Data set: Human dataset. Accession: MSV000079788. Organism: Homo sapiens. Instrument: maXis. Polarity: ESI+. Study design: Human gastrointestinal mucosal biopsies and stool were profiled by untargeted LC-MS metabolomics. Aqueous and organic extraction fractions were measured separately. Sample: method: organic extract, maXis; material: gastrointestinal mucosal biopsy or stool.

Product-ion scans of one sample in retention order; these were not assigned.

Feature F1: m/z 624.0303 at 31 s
393.9688 2 | 455.9855 2 | 475.9916 3 | 477.9865 5 | 540.0046 11 | 558.0139 3 | 622.0286 100 | 624.0300 2

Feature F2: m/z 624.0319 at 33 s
331.9507 2 | 393.9692 3 | 455.9858 2 | 475.9914 3 | 477.9861 5 | 540.0040 10 | 558.0141 4 | 622.0283 100

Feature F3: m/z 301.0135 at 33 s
106.0520 2 | 107.0598 16 | 108.0675 27 | 131.0582 3 | 143.0592 3 | 146.0737 3 | 158.0710 5 | 159.0794 5 | 168.0551 4 | 169.0639 12
170.0703 5 | 180.0367 3 | 184.0737 3 | 185.0817 62 | 186.0882 100 | 187.0929 9 | 204.0303 17 | 205.0340 3 | 219.0397 14 | 221.0569 57
222.0590 10 | 223.0531 18

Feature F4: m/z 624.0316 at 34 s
393.9684 3 | 455.9850 2 | 475.9900 3 | 477.9866 4 | 540.0039 12 | 558.0135 4 | 622.0286 100 | 624.0301 2

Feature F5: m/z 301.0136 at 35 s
107.0602 12 | 108.0675 22 | 118.0493 2 | 146.0705 4 | 159.0792 7 | 160.0844 3 | 168.0550 4 | 169.0625 12 | 170.0700 6 | 184.0729 4
185.0803 44 | 186.0887 100 | 186.1266 3 | 187.0903 15 | 204.0306 14 | 205.0317 3 | 206.0264 8 | 219.0405 14 | 220.0463 4 | 221.0573 50
222.0592 7 | 223.0552 15

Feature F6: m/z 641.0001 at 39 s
45.9694 11 | 97.9968 11 | 185.9814 11 | 221.0620 16 | 224.8869 10 | 265.9427 11 | 274.9285 11 | 287.9462 15 | 330.9034 11 | 373.9649 11
453.1356 13 | 455.9791 17 | 467.9157 11 | 478.9662 12 | 489.9916 10 | 495.6664 11 | 499.9950 11 | 518.0021 18 | 582.0161 15 | 602.0167 100
603.0223 23 | 640.9968 13

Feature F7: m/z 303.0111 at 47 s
102.0897 5 | 107.0586 19 | 108.0676 43 | 127.9598 5 | 134.0775 5 | 158.0683 8 | 159.0752 6 | 162.9827 5 | 169.0616 13 | 170.0697 10
184.0714 6 | 185.0802 63 | 185.1112 5 | 186.0884 100 | 187.0925 31 | 204.0287 15 | 206.0263 18 | 219.0412 13 | 221.0566 45 | 222.0597 16
223.0548 23 | 224.0558 6

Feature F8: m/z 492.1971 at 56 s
172.0432 88 | 173.0433 10 | 174.0425 13 | 188.0576 14 | 190.0532 77 | 191.0558 12 | 208.0648 63 | 266.0287 25 | 283.1300 60 | 284.0036 11
284.0405 30 | 285.1275 100 | 286.1310 12 | 301.1411 18 | 302.0479 33 | 303.0540 13 | 303.1363 58 | 304.1411 17 | 379.1142 55 | 380.1191 20
397.1226 30 | 398.1249 13

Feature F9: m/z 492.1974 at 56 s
152.0359 8 | 170.0521 8 | 172.0432 55 | 173.0455 10 | 188.0592 11 | 190.0539 100 | 191.0602 14 | 208.0651 24 | 226.0728 8 | 265.1195 26
266.0281 20 | 283.1306 60 | 284.0397 34 | 284.1360 10 | 285.1260 39 | 300.0727 7 | 301.1394 17 | 302.0515 32 | 303.1371 38 | 304.1402 12
379.1104 31 | 397.1221 27

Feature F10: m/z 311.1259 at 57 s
126.0469 11 | 152.0384 19 | 153.0444 23 | 159.0595 11 | 170.0468 29 | 171.0528 18 | 176.0922 11 | 181.8760 12 | 182.9822 11 | 184.0296 24
188.0573 23 | 189.0454 12 | 197.0750 12 | 198.0435 100 | 207.0228 11 | 207.1057 12 | 216.0526 68 | 217.8663 11 | 225.0810 14 | 230.9761 12
234.0613 41 | 289.9896 10

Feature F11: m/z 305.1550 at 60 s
58.0113 9 | 129.0640 10 | 141.8919 9 | 142.0655 18 | 151.0101 10 | 151.0755 9 | 152.0341 12 | 152.0781 9 | 153.0689 19 | 157.0963 9
160.0822 10 | 167.1069 10 | 170.0485 13 | 172.0411 20 | 173.0535 9 | 190.0535 16 | 199.1146 17 | 205.0141 9 | 206.0742 9 | 207.8385 9
263.9951 9 | 305.1557 100

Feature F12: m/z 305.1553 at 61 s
96.9587 11 | 111.0830 11 | 111.0977 11 | 114.0917 23 | 114.9862 10 | 115.0956 10 | 133.0667 11 | 135.0636 10 | 142.0674 16 | 143.0877 10
151.0740 39 | 158.9754 10 | 163.0843 13 | 168.9104 12 | 170.0473 18 | 172.0455 18 | 188.0133 10 | 188.0587 15 | 190.0553 19 | 197.0218 10
247.0927 10 | 305.1550 100

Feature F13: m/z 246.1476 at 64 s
96.0780 8 | 99.9467 7 | 114.0894 13 | 133.0637 8 | 133.1035 7 | 135.0554 7 | 136.0723 100 | 142.0056 7 | 142.0695 7 | 145.9264 7
151.0737 61 | 152.0365 15 | 153.0741 9 | 154.8843 7 | 158.9879 7 | 160.0807 22 | 170.0483 33 | 171.0555 7 | 171.9335 8 | 188.0581 29
199.1130 9 | 206.0655 11

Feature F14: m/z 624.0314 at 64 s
393.9685 3 | 413.9744 2 | 415.9705 2 | 455.9854 2 | 475.9915 3 | 477.9871 5 | 540.0040 14 | 558.0144 4 | 622.0286 100 | 624.0311 2

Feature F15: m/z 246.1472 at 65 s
94.0624 8 | 112.9913 8 | 114.0915 17 | 136.0729 100 | 142.0700 17 | 149.9275 7 | 151.0747 97 | 151.1025 11 | 152.0385 25 | 152.0794 8
154.0369 8 | 160.0791 40 | 161.0801 8 | 170.0480 40 | 171.0492 15 | 180.9122 8 | 186.0385 10 | 188.0579 29 | 190.1103 9 | 199.1125 15
204.0618 11 | 206.0733 14

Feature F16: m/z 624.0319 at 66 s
393.9687 3 | 413.9740 3 | 415.9703 2 | 455.9849 3 | 475.9911 3 | 477.9879 4 | 540.0041 12 | 558.0140 4 | 622.0286 100 | 624.0308 2

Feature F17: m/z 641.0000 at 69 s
136.0717 31 | 254.9818 13 | 276.9859 14 | 287.9566 13 | 292.0185 13 | 317.1963 12 | 338.3688 13 | 352.8987 12 | 372.0769 13 | 393.9716 16
429.9641 14 | 455.9849 15 | 477.9863 18 | 480.0026 13 | 518.0015 11 | 519.9981 11 | 522.0189 11 | 582.1313 12 | 595.0263 13 | 601.9510 13
602.0203 100 | 603.0249 68

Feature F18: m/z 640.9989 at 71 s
214.9186 10 | 239.0047 11 | 274.0954 12 | 286.3363 23 | 289.9737 10 | 300.7100 12 | 309.9449 10 | 373.9617 17 | 393.9766 12 | 411.9747 10
432.9620 12 | 439.9093 11 | 451.1197 10 | 457.4833 10 | 457.9894 10 | 467.0049 10 | 517.9985 14 | 540.0154 10 | 582.0094 11 | 602.0172 100
603.0256 21 | 641.0042 18

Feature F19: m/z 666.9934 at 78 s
118.8419 9 | 239.0478 8 | 301.1273 9 | 303.1277 8 | 309.1585 8 | 319.1925 8 | 362.9012 9 | 392.0812 8 | 454.0038 8 | 488.8706 8
519.9825 8 | 525.7471 8 | 540.0005 9 | 545.2449 8 | 558.0156 10 | 585.8300 8 | 602.0255 25 | 605.1642 8 | 622.0279 100 | 622.1559 11
623.0200 11 | 633.3375 10

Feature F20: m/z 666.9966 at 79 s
125.9843 15 | 221.1203 15 | 247.0865 11 | 269.9418 11 | 286.0338 10 | 299.9144 10 | 360.9274 12 | 364.9566 11 | 373.0323 11 | 373.9696 10
415.9635 11 | 430.1295 11 | 475.9784 11 | 500.1467 10 | 518.0275 11 | 530.0723 11 | 539.9965 14 | 564.9940 11 | 602.0225 22 | 622.0254 100
622.1768 10 | 636.9846 12

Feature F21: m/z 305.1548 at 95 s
112.8688 9 | 117.9551 9 | 119.0869 9 | 137.9022 9 | 147.1174 11 | 155.0723 9 | 175.0175 12 | 179.8751 11 | 182.9713 9 | 188.0584 11
190.0563 10 | 190.8738 10 | 195.8685 10 | 207.0541 9 | 212.0898 10 | 231.0606 10 | 239.1185 11 | 257.0682 13 | 297.1805 11 | 298.9890 14
303.3182 9 | 305.1553 100

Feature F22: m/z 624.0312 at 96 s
393.9688 3 | 413.9748 2 | 455.9851 3 | 475.9926 3 | 477.9875 5 | 540.0040 14 | 558.0139 4 | 622.0287 100

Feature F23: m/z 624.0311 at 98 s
393.9690 3 | 413.9746 2 | 455.9848 3 | 475.9922 3 | 477.9868 5 | 540.0038 11 | 558.0142 4 | 622.0286 100 | 624.0311 2

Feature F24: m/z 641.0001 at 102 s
125.9843 11 | 159.0105 14 | 286.7234 11 | 318.0111 15 | 331.9569 12 | 332.0981 12 | 343.7578 11 | 395.9679 16 | 413.9875 11 | 455.9880 11
463.9474 10 | 500.0475 11 | 517.9935 12 | 540.0018 21 | 540.9908 14 | 542.0001 13 | 562.0057 21 | 582.0038 26 | 602.0183 100 | 603.0209 21
603.0910 10 | 640.9996 12

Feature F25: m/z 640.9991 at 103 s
175.0176 9 | 289.9806 10 | 316.9415 11 | 331.9496 10 | 332.9543 10 | 349.1373 9 | 373.9642 9 | 423.3051 10 | 459.9784 11 | 479.9765 13
487.7155 11 | 535.9740 10 | 536.1489 11 | 539.0036 10 | 540.0128 10 | 540.0682 9 | 561.4371 9 | 562.0093 15 | 582.0217 22 | 602.0177 100
603.0140 20 | 637.9706 10

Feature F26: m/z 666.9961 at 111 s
123.9977 11 | 136.0643 12 | 152.0549 11 | 269.9364 11 | 290.9157 10 | 323.2254 10 | 347.0013 11 | 371.9584 13 | 398.4161 11 | 426.3370 10
433.9017 10 | 477.9940 17 | 517.0012 12 | 540.0066 25 | 561.9931 12 | 579.9227 12 | 582.0066 15 | 602.0129 13 | 622.0259 100 | 622.1323 11
622.9060 11 | 623.0260 16

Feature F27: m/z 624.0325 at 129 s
393.9684 4 | 455.9847 2 | 475.9915 3 | 477.9874 5 | 540.0043 13 | 558.0134 4 | 622.0284 100 | 624.0310 2

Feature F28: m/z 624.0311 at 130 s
393.9672 3 | 413.9747 2 | 455.9849 3 | 475.9906 3 | 477.9872 4 | 540.0042 12 | 558.0129 4 | 622.0281 100

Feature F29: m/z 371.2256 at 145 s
114.0905 36 | 116.0732 45 | 129.1030 48 | 130.0935 37 | 133.0829 81 | 158.0614 34 | 169.0938 38 | 173.1270 60 | 178.1104 33 | 207.9817 35
210.9362 34 | 228.9103 38 | 229.1505 100 | 230.1530 33 | 247.9261 92 | 297.9865 33 | 309.9382 38 | 313.9451 62 | 354.1729 37 | 355.9446 39
357.2283 36 | 364.1556 33

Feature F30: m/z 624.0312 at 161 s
331.9514 2 | 393.9691 3 | 455.9857 3 | 475.9912 3 | 477.9870 5 | 540.0043 13 | 558.0131 4 | 622.0286 100

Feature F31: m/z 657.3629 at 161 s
156.0097 3 | 166.0602 3 | 183.0628 3 | 184.0720 3 | 195.0265 3 | 200.1390 3 | 237.1187 3 | 244.1427 3 | 255.1197 3 | 285.0204 7
311.1400 4 | 325.1630 3 | 341.1505 5 | 341.9727 3 | 355.1650 6 | 369.1853 2 | 487.7156 3 | 506.5105 3 | 538.6235 3 | 622.9472 4
624.9483 3 | 657.3644 100

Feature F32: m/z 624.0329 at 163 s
393.9693 3 | 455.9857 2 | 475.9919 3 | 477.9884 4 | 540.0047 11 | 558.0146 4 | 622.0295 100 | 624.0316 2

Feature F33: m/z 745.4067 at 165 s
108.0408 9 | 129.0988 10 | 133.0624 18 | 156.0077 34 | 158.0078 10 | 187.1064 9 | 219.0421 10 | 255.1118 12 | 285.0159 65 | 286.0186 8
287.0116 16 | 289.0104 10 | 322.9541 8 | 329.1452 8 | 385.1744 8 | 401.0078 10 | 439.0076 10 | 577.7933 8 | 637.0884 15 | 638.0973 9
640.0957 10 | 745.4042 100

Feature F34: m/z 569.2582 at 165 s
108.0419 10 | 130.0128 2 | 156.0080 100 | 157.0103 6 | 158.0039 3 | 285.0144 82 | 286.0163 7 | 287.0112 22

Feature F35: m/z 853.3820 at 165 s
110.0678 45 | 120.0784 30 | 156.0051 30 | 166.0538 24 | 192.0960 20 | 207.1201 22 | 217.1322 21 | 228.1278 43 | 229.1109 28 | 235.1146 45
237.1174 89 | 246.1390 32 | 265.1113 100 | 285.0151 30 | 412.1792 22 | 590.2570 25 | 598.2756 28 | 647.8040 60 | 648.2913 33 | 648.8015 38
685.3129 32 | 853.3854 29

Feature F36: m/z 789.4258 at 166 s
110.0651 12 | 130.0163 12 | 156.0076 14 | 197.0824 13 | 210.9786 12 | 240.9742 12 | 264.1679 12 | 285.0132 36 | 313.1780 13 | 314.0616 14
333.6768 15 | 334.0617 12 | 337.1606 13 | 348.1101 13 | 367.1586 12 | 407.4779 12 | 431.3137 14 | 471.2147 17 | 474.7127 13 | 648.3157 14
682.8662 12 | 789.4298 100

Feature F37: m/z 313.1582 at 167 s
59.0618 10 | 107.0499 8 | 107.0856 8 | 114.0904 12 | 123.0787 12 | 137.0925 15 | 148.0509 8 | 165.0546 14 | 168.0672 8 | 169.0560 14
170.0674 16 | 181.0814 13 | 183.0587 23 | 204.0294 22 | 205.0369 100 | 206.0380 21 | 223.0874 9 | 235.0371 22 | 237.0260 8 | 239.1200 11
284.9943 26 | 311.1769 8

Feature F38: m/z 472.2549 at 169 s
99.0604 9 | 120.0792 10 | 123.0388 12 | 124.0805 13 | 133.0843 51 | 136.0736 11 | 144.0796 14 | 163.0537 8 | 169.1301 11 | 174.0695 11
177.1114 15 | 185.0881 11 | 201.1250 9 | 235.1291 8 | 250.9068 9 | 253.1376 11 | 279.1264 14 | 347.1864 9 | 365.1465 8 | 447.7445 9
469.2438 12 | 472.2516 100

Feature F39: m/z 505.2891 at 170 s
102.0669 23 | 105.0397 14 | 113.0590 22 | 120.0793 18 | 133.0846 100 | 134.0871 14 | 135.0980 17 | 136.0759 14 | 144.0761 41 | 166.0863 25
177.1092 61 | 207.0970 18 | 221.1360 30 | 222.1383 16 | 231.0183 13 | 239.1093 13 | 251.1276 23 | 265.1630 17 | 277.1315 14 | 345.0969 15
406.2106 19 | 435.2137 23

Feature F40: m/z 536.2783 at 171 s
120.0806 32 | 129.1009 19 | 133.0850 100 | 133.1056 18 | 144.0761 54 | 147.1126 46 | 166.0878 78 | 171.1195 26 | 173.1288 24 | 177.1095 58
181.0952 18 | 185.0962 26 | 206.0965 56 | 221.1380 33 | 233.1695 18 | 251.1188 48 | 261.1671 18 | 279.1149 34 | 282.1383 20 | 293.1341 17
331.1705 27 | 446.2544 46

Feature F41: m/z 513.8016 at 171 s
133.0844 100 | 144.0762 55 | 155.0961 64 | 161.0296 34 | 177.1113 72 | 193.0818 46 | 211.0594 34 | 215.0587 35 | 219.0472 37 | 227.0625 45
229.2844 34 | 244.0321 34 | 245.0715 43 | 246.0721 35 | 253.1329 48 | 267.1134 69 | 267.1597 48 | 269.1347 52 | 340.2179 35 | 343.1703 43
399.1703 35 | 444.2477 35

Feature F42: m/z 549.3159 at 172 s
102.0673 32 | 111.0705 18 | 122.0663 9 | 129.0997 10 | 133.0848 100 | 134.0892 12 | 144.0741 27 | 155.0965 16 | 166.0887 12 | 177.1116 48
188.0976 13 | 219.1326 9 | 221.1356 30 | 227.0582 14 | 250.8912 9 | 251.0896 9 | 265.1708 9 | 307.1599 12 | 391.1964 10 | 395.2192 9
435.2166 10 | 526.2889 13

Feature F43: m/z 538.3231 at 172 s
102.0709 42 | 120.0788 19 | 124.0806 42 | 128.1039 22 | 133.0849 100 | 144.0769 24 | 155.0899 17 | 166.0602 21 | 166.0872 54 | 177.1087 47
195.0654 24 | 197.1280 17 | 226.1151 19 | 239.1156 24 | 239.1452 20 | 251.1210 26 | 279.1501 18 | 284.1177 26 | 293.1365 25 | 295.1247 16
525.2715 16 | 535.8005 24

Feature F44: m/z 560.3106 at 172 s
102.0665 18 | 111.0708 5 | 115.0752 6 | 124.0811 14 | 133.0855 39 | 134.0856 6 | 137.0353 4 | 144.0747 9 | 146.0945 5 | 155.0980 10
157.0879 4 | 166.0840 5 | 177.1112 22 | 199.1209 6 | 217.0836 4 | 221.1387 5 | 251.0915 4 | 349.1151 4 | 419.2092 5 | 557.7985 8
558.3020 5 | 560.3054 100

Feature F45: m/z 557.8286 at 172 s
87.0461 13 | 102.0667 35 | 111.0713 22 | 120.0779 20 | 124.0838 19 | 133.0854 100 | 144.0772 31 | 146.0922 28 | 155.0995 19 | 166.0878 27
177.1102 58 | 181.0830 17 | 216.1065 14 | 221.1362 24 | 245.0256 14 | 261.1574 20 | 267.1603 13 | 276.1365 17 | 279.1140 15 | 311.1447 29
344.2003 18 | 385.2316 14

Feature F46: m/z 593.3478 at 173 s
102.0668 42 | 123.0423 12 | 124.0791 23 | 133.0867 100 | 144.0775 46 | 146.0947 29 | 151.0972 9 | 166.0882 23 | 175.0952 10 | 177.1115 54
186.1137 9 | 188.1066 13 | 201.0904 12 | 203.0882 10 | 221.1382 19 | 229.1604 10 | 237.1083 10 | 279.1301 11 | 287.1338 9 | 295.1505 11
353.1919 13 | 523.2659 10

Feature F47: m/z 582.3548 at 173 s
102.0679 31 | 111.0755 15 | 120.0815 9 | 124.0788 21 | 133.0853 100 | 134.1158 10 | 136.0750 11 | 142.0923 10 | 155.0994 19 | 169.0879 10
177.1122 45 | 193.0929 12 | 243.1926 9 | 247.1422 9 | 248.1620 12 | 261.1568 13 | 277.0848 12 | 307.1537 10 | 325.1628 9 | 389.1805 9
479.2371 9 | 558.0123 22

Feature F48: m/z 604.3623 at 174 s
102.0673 43 | 124.0817 42 | 125.0888 10 | 131.0705 13 | 133.0861 100 | 134.0902 12 | 142.0355 8 | 144.0770 22 | 146.0934 24 | 155.0975 22
166.0897 12 | 175.0987 10 | 177.1126 66 | 187.1147 8 | 188.0995 10 | 221.1381 14 | 245.1245 8 | 261.1592 10 | 316.1279 9 | 552.3195 10
601.8331 16 | 602.3160 9

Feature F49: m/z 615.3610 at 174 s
102.0672 16 | 124.0801 12 | 133.0859 100 | 134.0899 13 | 135.1029 13 | 144.0766 44 | 166.0896 24 | 168.1097 10 | 175.0970 11 | 177.1134 42
181.0825 8 | 188.1085 12 | 221.1379 18 | 265.1664 9 | 287.1481 9 | 327.1426 7 | 391.1973 11 | 419.2213 9 | 459.2459 8 | 551.3085 8
596.3474 8 | 613.3474 10

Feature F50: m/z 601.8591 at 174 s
101.0737 9 | 102.0659 11 | 111.0423 9 | 124.0790 24 | 133.0867 100 | 144.0802 9 | 146.0937 13 | 155.1005 9 | 158.0186 9 | 166.0908 21
167.1215 9 | 168.1020 18 | 177.1136 35 | 181.0847 10 | 185.1260 14 | 194.1024 9 | 195.0938 10 | 199.1249 9 | 218.1032 9 | 221.1409 10
227.0289 10 | 241.0769 9

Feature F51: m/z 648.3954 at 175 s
102.0687 24 | 111.0734 17 | 124.0806 44 | 133.0867 100 | 134.0889 9 | 144.0788 33 | 146.0961 15 | 155.0998 12 | 166.0903 15 | 168.1080 7
177.1137 48 | 188.1044 18 | 221.1407 25 | 259.1170 6 | 272.1615 7 | 309.1865 6 | 327.1985 7 | 328.1824 7 | 387.1976 7 | 645.3648 19
645.8577 8 | 646.3666 7

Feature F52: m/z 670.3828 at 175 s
102.0681 9 | 113.0586 2 | 124.0807 7 | 133.0872 27 | 134.0897 3 | 144.0778 10 | 146.0947 6 | 155.1012 4 | 166.0904 7 | 177.1136 18
188.1034 4 | 199.1216 3 | 221.1418 5 | 265.1668 3 | 602.0323 2 | 622.0346 3 | 627.1843 2 | 645.8635 2 | 667.3793 6 | 667.8826 4
668.3725 3 | 670.3806 100

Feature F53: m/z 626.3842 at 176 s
133.0877 5 | 177.1142 2 | 248.9802 2 | 311.9461 3 | 312.9530 2 | 333.9546 3 | 394.9805 4 | 414.9839 3 | 416.9813 2 | 456.9926 3
476.9990 3 | 477.9948 3 | 478.9985 3 | 540.0103 3 | 541.0134 13 | 542.0145 5 | 559.0307 2 | 622.0344 5 | 623.0395 100 | 623.1191 4
624.0409 33

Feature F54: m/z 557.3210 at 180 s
102.0675 37 | 124.0807 27 | 131.0696 14 | 133.0857 100 | 134.0893 10 | 144.0757 55 | 146.0942 34 | 147.0372 14 | 155.0993 11 | 160.0434 15
166.0889 26 | 175.0962 10 | 177.1113 70 | 188.1040 12 | 199.0937 9 | 221.1356 17 | 233.0672 13 | 393.2084 13 | 435.2219 14 | 437.2362 14
555.3019 17 | 555.6367 23

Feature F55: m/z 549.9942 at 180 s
102.0670 33 | 113.0579 4 | 115.0759 6 | 124.0803 32 | 131.0694 5 | 133.0854 100 | 134.0912 7 | 144.0757 9 | 146.0932 14 | 155.0986 18
166.0914 5 | 175.0937 5 | 177.1113 47 | 178.1149 7 | 182.0574 7 | 188.0991 4 | 218.0943 5 | 221.1378 12 | 233.0650 6 | 265.1656 5
349.1821 5 | 365.1449 5

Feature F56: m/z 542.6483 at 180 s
102.0675 24 | 124.0797 46 | 126.0450 21 | 130.0487 17 | 131.0698 29 | 133.0852 100 | 134.0887 17 | 144.0766 25 | 151.0424 13 | 168.1060 20
177.1113 42 | 237.1501 13 | 243.1153 19 | 289.0989 13 | 295.1558 14 | 296.0826 14 | 310.1814 17 | 354.1520 16 | 393.2068 28 | 413.6898 14
437.2382 16 | 491.7643 21

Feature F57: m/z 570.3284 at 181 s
102.0676 33 | 122.0611 7 | 124.0807 21 | 131.0686 12 | 133.0856 100 | 134.0883 10 | 144.0764 40 | 146.0929 12 | 155.0970 16 | 166.0889 18
177.1106 57 | 178.1134 14 | 188.1016 10 | 199.0891 7 | 221.1367 20 | 243.1192 10 | 331.1774 8 | 349.1820 7 | 393.2036 10 | 437.2317 10
479.2455 8 | 481.2686 10

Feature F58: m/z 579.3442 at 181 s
102.0664 40 | 115.0747 7 | 117.0891 7 | 124.0783 51 | 131.0685 9 | 133.0854 100 | 144.0760 18 | 146.0925 19 | 152.0569 7 | 155.0982 17
166.0869 11 | 177.1092 62 | 179.1241 8 | 182.0577 7 | 188.1022 9 | 201.1159 6 | 210.1147 10 | 221.1353 16 | 222.1325 7 | 277.0965 7
307.1407 7 | 481.2464 7

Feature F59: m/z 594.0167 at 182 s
102.0662 41 | 124.0792 46 | 131.0687 8 | 133.0843 100 | 134.0895 10 | 139.0491 5 | 144.0766 23 | 146.0918 18 | 147.0350 5 | 155.0969 14
166.0874 12 | 168.1060 9 | 175.0968 8 | 177.1098 42 | 188.1012 6 | 218.0991 5 | 221.1372 12 | 233.0616 6 | 325.1553 5 | 343.1613 7
344.1576 6 | 569.3084 5

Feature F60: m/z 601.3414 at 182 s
102.0661 40 | 124.0781 45 | 131.0685 13 | 133.0844 100 | 144.0763 73 | 145.0150 18 | 146.0944 30 | 155.0948 12 | 160.0415 12 | 166.0873 24
168.1040 17 | 177.1102 72 | 184.0686 18 | 188.1010 17 | 199.0909 13 | 221.1356 12 | 240.1038 11 | 254.1417 12 | 435.2105 14 | 569.3127 11
599.3284 16 | 599.6531 14

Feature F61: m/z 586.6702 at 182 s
102.0667 22 | 117.0885 16 | 124.0782 39 | 133.0838 72 | 144.0746 43 | 146.0908 47 | 155.1031 24 | 166.0841 19 | 175.0957 27 | 177.1113 41
199.1249 19 | 204.7630 14 | 265.1602 14 | 277.0987 16 | 295.1066 15 | 319.1059 26 | 343.1632 100 | 344.1621 19 | 393.1957 17 | 419.2157 22
481.2545 14 | 558.0095 67

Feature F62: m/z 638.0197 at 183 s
102.0628 47 | 113.0541 5 | 117.0864 8 | 124.0743 21 | 131.0633 6 | 133.0800 100 | 134.0848 7 | 144.0710 37 | 146.0643 4 | 146.0875 17
155.0913 19 | 166.0809 17 | 175.0879 10 | 177.1038 65 | 178.1095 5 | 188.0953 8 | 199.1188 5 | 221.1287 13 | 240.1005 4 | 393.1977 5
419.2053 5 | 601.9955 5

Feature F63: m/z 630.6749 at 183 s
89.0575 13 | 102.0635 41 | 124.0766 34 | 133.0803 100 | 134.0839 15 | 135.0965 14 | 144.0710 56 | 146.0865 18 | 155.0900 26 | 166.0827 41
175.0883 12 | 177.1036 78 | 178.1054 13 | 188.0948 33 | 199.1129 14 | 210.1064 12 | 221.1270 29 | 232.1193 13 | 481.2381 16 | 525.2673 16
613.3128 13 | 628.9898 12
